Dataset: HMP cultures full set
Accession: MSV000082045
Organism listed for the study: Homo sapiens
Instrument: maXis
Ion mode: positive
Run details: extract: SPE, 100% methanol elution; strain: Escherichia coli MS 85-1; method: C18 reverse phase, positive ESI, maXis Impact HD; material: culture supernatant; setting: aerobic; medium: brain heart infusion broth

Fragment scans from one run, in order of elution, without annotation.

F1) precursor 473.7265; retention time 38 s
(388.673) 999
(389.175) 520
(143.115) 461
(86.058) 259
(351.161) 239
(86.096) 231
(84.042) 222
(171.115) 189
(177.082) 166
(379.679) 155
(177.064) 144
(299.180) 129
(337.159) 124
(472.207) 115
(389.675) 113
(144.121) 110
(344.985) 104
(284.152) 101

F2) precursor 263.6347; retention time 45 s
(84.043) 999
(110.070) 909
(227.114) 580
(86.095) 321
(199.112) 174
(102.053) 121
(166.062) 96
(141.067) 91
(143.116) 76
(251.152) 74
(210.104) 70
(169.060) 64
(254.149) 62
(228.118) 58
(209.105) 48
(113.075) 45
(138.062) 41
(255.130) 40

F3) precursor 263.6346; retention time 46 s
(84.043) 999
(110.071) 841
(227.114) 550
(86.096) 312
(111.074) 160
(141.063) 122
(102.057) 102
(251.149) 96
(143.115) 87
(85.043) 83
(210.108) 83
(83.059) 76
(138.061) 74
(209.098) 73
(156.071) 58
(228.114) 46
(166.066) 45
(199.113) 45

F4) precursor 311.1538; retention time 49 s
(120.080) 999
(86.056) 231
(175.119) 116
(116.068) 78
(238.124) 76
(102.054) 69
(143.080) 67
(227.103) 66
(187.070) 60
(261.122) 56
(103.057) 53
(98.063) 47
(112.086) 42
(215.144) 30
(149.072) 29
(231.100) 29
(141.067) 28
(196.050) 25

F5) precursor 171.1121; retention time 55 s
(171.114) 999
(98.096) 172
(86.095) 151
(115.127) 140
(130.006) 134
(143.115) 134
(97.066) 128
(100.075) 90
(114.049) 90
(131.929) 79
(142.054) 79
(84.959) 76
(114.093) 76
(87.052) 67
(102.973) 61
(143.071) 55
(126.092) 50

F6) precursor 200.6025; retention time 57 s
(120.079) 999
(158.962) 257
(86.094) 233
(110.070) 185
(166.060) 185
(173.128) 178
(169.950) 110
(84.042) 106
(177.079) 103
(114.092) 99
(128.109) 99
(118.061) 96
(139.078) 82
(147.970) 82
(176.969) 82
(115.084) 79
(138.061) 79
(178.835) 79

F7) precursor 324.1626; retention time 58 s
(272.137) 999
(269.163) 878
(292.164) 841
(210.092) 790
(200.149) 441
(183.147) 367
(164.091) 353
(301.156) 344
(201.092) 288
(229.153) 279
(273.138) 274
(212.098) 270
(211.096) 265
(120.076) 256
(178.088) 246
(233.096) 246
(132.086) 242
(141.101) 214

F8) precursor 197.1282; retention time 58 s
(197.126) 999
(120.080) 123
(144.022) 90
(84.959) 81
(113.063) 81
(115.955) 78
(84.078) 75
(154.963) 75
(99.019) 72
(120.953) 69
(141.050) 69
(154.073) 63
(173.982) 51
(145.039) 48
(121.955) 45

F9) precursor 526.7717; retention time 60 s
(203.105) 999
(187.109) 355
(411.724) 341
(223.159) 323
(426.232) 245
(178.132) 236
(251.152) 230
(244.133) 224
(129.102) 218
(362.186) 186
(110.072) 172
(376.692) 166
(425.220) 154
(361.200) 151
(238.084) 149
(424.718) 146
(251.131) 134
(123.052) 131

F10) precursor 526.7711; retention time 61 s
(203.103) 999
(526.775) 961
(110.072) 587
(223.152) 524
(187.107) 450
(244.125) 395
(102.059) 358
(343.197) 320
(178.134) 316
(240.132) 270
(211.112) 258
(251.154) 241
(424.715) 233
(379.208) 225
(84.079) 191
(141.067) 191
(474.744) 191
(299.035) 179

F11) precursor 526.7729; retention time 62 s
(203.102) 999
(223.155) 526
(526.772) 480
(244.125) 292
(373.174) 289
(204.110) 281
(187.107) 245
(460.240) 245
(110.072) 195
(412.224) 180
(129.102) 177
(376.186) 177
(411.724) 170
(446.665) 151
(186.091) 148
(474.236) 148
(320.069) 144
(329.055) 144

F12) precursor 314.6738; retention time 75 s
(143.118) 999
(197.127) 344
(86.094) 289
(230.128) 220
(169.131) 198
(215.140) 181
(148.072) 155
(185.094) 155
(130.067) 151
(280.136) 134
(253.169) 129
(268.116) 129
(269.061) 116
(177.100) 112
(127.080) 103
(171.014) 99
(214.009) 99
(219.905) 99

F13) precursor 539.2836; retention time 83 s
(539.288) 999
(127.086) 585
(155.082) 302
(498.492) 266
(215.140) 260
(385.211) 151
(268.121) 145
(401.681) 128
(256.023) 115
(440.224) 112
(349.791) 105
(482.254) 105
(86.061) 102
(288.100) 102
(293.026) 102
(325.156) 102
(233.939) 99
(488.821) 99

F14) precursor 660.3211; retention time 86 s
(660.327) 999
(373.205) 554
(143.082) 198
(159.077) 190
(171.079) 174
(284.171) 174
(256.164) 170
(502.261) 170
(374.221) 166
(406.138) 162
(409.789) 158
(237.100) 146
(556.180) 142
(151.042) 133
(254.031) 129
(643.333) 129
(620.161) 121
(359.023) 117

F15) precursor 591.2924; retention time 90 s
(591.298) 999
(223.154) 301
(332.144) 255
(251.152) 216
(110.070) 213
(239.157) 164
(517.768) 158
(370.245) 125
(367.446) 109
(527.257) 109
(483.171) 106
(138.064) 103
(582.312) 103
(86.093) 100
(93.047) 100
(333.158) 100
(326.924) 97
(389.736) 97

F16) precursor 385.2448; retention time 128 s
(286.177) 999
(385.248) 953
(197.128) 399
(169.133) 348
(129.101) 214
(287.178) 185
(189.124) 170
(211.143) 121
(229.156) 121
(183.151) 116
(135.030) 93
(383.657) 93
(198.129) 90
(176.033) 88
(156.062) 85
(273.104) 85
(175.093) 82
(310.217) 82

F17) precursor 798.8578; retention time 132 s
(713.807) 999
(798.863) 987
(171.076) 831
(717.830) 596
(714.311) 382
(551.751) 358
(718.339) 358
(632.773) 322
(636.814) 295
(442.227) 259
(143.080) 240
(143.120) 221
(796.379) 221
(718.848) 204
(155.081) 199
(171.114) 192
(445.239) 190
(341.142) 183

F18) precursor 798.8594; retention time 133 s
(713.810) 999
(798.851) 860
(714.311) 620
(717.837) 606
(143.084) 518
(244.129) 509
(143.118) 476
(636.806) 453
(551.752) 444
(718.358) 430
(637.306) 338
(442.234) 333
(268.128) 287
(357.177) 273
(552.755) 273
(272.129) 264
(714.801) 254
(240.102) 240

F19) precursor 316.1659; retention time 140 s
(272.135) 999
(229.153) 407
(200.150) 332
(183.124) 229
(104.054) 192
(188.093) 172
(112.084) 170
(255.110) 164
(213.090) 129
(273.139) 111
(86.094) 107
(130.046) 104
(195.075) 96
(120.079) 92
(230.159) 87
(183.148) 80
(240.132) 79
(141.102) 69

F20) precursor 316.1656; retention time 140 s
(272.136) 999
(229.156) 394
(104.052) 194
(200.151) 173
(188.093) 141
(112.086) 140
(183.121) 123
(213.087) 101
(273.140) 93
(120.081) 89
(84.044) 86
(227.109) 72
(129.102) 70
(255.107) 64
(202.091) 62
(86.095) 57
(130.048) 55
(141.101) 52

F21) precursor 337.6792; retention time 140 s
(244.129) 999
(143.118) 852
(147.076) 312
(233.129) 210
(171.112) 178
(261.123) 176
(130.048) 150
(227.102) 115
(136.074) 104
(84.042) 98
(245.133) 77
(120.077) 52
(115.087) 45
(144.122) 43
(268.167) 41
(202.122) 39
(101.072) 32
(228.114) 26

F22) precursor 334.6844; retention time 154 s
(201.123) 999
(212.103) 734
(229.154) 546
(86.096) 422
(167.082) 184
(184.105) 138
(120.079) 131
(177.104) 120
(326.169) 118
(202.128) 100
(309.144) 83
(195.075) 82
(141.101) 81
(156.103) 81
(230.155) 66
(183.113) 50
(133.061) 48
(213.105) 41

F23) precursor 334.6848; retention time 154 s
(201.123) 999
(212.103) 827
(86.096) 604
(229.155) 557
(120.079) 264
(184.113) 213
(132.104) 210
(326.165) 195
(156.102) 189
(177.102) 182
(167.086) 165
(230.161) 152
(143.117) 145
(141.105) 144
(205.096) 142
(166.089) 141
(229.110) 125
(213.107) 124

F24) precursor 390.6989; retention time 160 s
(143.118) 999
(171.112) 722
(175.047) 359
(344.183) 298
(382.169) 285
(118.082) 255
(115.120) 216
(285.112) 208
(120.089) 195
(267.103) 186
(188.070) 182
(311.161) 169
(266.153) 164
(151.079) 160
(275.141) 160
(272.011) 156
(383.184) 156
(205.060) 151

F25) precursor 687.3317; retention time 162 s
(229.155) 999
(440.250) 342
(217.083) 278
(167.081) 157
(212.103) 150
(120.080) 132
(288.118) 123
(207.114) 118
(189.087) 113
(185.093) 109
(230.157) 107
(157.096) 107
(171.076) 99
(534.218) 91
(441.256) 90
(309.146) 87
(314.147) 69
(535.263) 64

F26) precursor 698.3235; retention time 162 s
(229.155) 999
(217.080) 484
(554.767) 427
(440.248) 271
(698.327) 254
(462.238) 200
(288.115) 182
(555.262) 175
(575.319) 175
(576.316) 149
(590.284) 144
(171.075) 135
(230.156) 135
(189.087) 127
(183.149) 108
(556.266) 103
(120.081) 102
(534.227) 96

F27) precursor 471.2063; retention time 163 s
(217.081) 999
(229.153) 780
(120.079) 400
(84.045) 396
(171.077) 339
(212.103) 328
(159.076) 317
(189.081) 298
(440.246) 283
(430.139) 275
(183.152) 264
(230.121) 238
(173.050) 222
(288.119) 215
(229.120) 207
(86.098) 200
(325.710) 196
(223.034) 181

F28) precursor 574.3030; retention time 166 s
(116.069) 999
(187.107) 949
(215.101) 412
(110.072) 300
(473.279) 234
(142.085) 194
(86.098) 153
(326.204) 116
(197.124) 110
(572.338) 110
(137.089) 106
(230.113) 106
(411.702) 99
(118.085) 93
(155.082) 89
(229.154) 89
(127.086) 87
(210.088) 87

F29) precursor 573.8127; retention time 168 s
(474.743) 999
(475.245) 708
(171.150) 187
(475.755) 112
(120.082) 89
(426.222) 89
(199.145) 78
(476.248) 75
(229.156) 71
(187.109) 63
(116.068) 60
(481.262) 52
(86.097) 48
(245.127) 47
(326.172) 43
(516.698) 42
(527.302) 39
(126.056) 38

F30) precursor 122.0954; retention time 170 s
(105.069) 999
(122.097) 141
